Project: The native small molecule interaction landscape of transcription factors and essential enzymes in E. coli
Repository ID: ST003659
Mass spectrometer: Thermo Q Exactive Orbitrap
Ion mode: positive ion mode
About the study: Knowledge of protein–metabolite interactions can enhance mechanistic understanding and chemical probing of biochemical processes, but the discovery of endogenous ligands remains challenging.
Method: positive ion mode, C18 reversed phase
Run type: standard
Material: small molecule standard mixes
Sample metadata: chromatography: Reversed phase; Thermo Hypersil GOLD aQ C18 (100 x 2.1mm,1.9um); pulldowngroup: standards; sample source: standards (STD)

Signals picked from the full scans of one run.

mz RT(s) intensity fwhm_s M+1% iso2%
286.871 290 2.0e4 17 - -
325.163 290 1.9e4 7 - -
185.118 290 1.9e4 12 - -
163.039 291 2.0e5 9 - -
191.086 291 1.8e5 6 - -
150.027 291 1.5e5 7 - -
319.227 291 1.2e5 9 24 -
181.050 291 1.1e5 8 - -
318.220 291 7.8e4 4 - -
406.108 291 6.0e4 7 - -
363.112 291 5.3e4 6 - -
324.217 291 4.8e4 7 - -
341.210 291 4.5e4 7 - -
420.088 291 4.2e4 7 - -
358.221 291 3.7e4 9 - -
323.240 291 3.3e4 59 - -
373.001 291 2.9e4 23 - -
285.168 291 2.6e4 6 - -
385.294 291 2.4e4 15 - -
281.912 291 1.9e4 18 - -
315.196 292 1.4e5 7 - -
383.205 292 6.8e4 7 - -
295.929 292 2.6e4 22 - -
351.216 292 2.4e4 23 - -
251.092 292 1.9e4 11 - -
351.091 292 1.8e4 9 - -
249.221 292 1.6e4 13 - -
243.196 292 1.5e4 11 - -
271.227 293 2.1e5 9 19 -
285.243 293 2.0e5 10 18 -
296.259 293 1.9e5 15 - -
233.154 293 1.4e5 7 - -
301.238 293 5.6e4 7 - -
315.254 293 5.4e4 9 - -
318.241 293 5.0e4 17 - -
339.252 293 4.4e4 30 - -
336.252 293 3.4e4 11 - -
321.205 293 2.9e4 24 - -
312.290 293 2.4e4 8 - -
325.146 293 2.2e4 6 - -
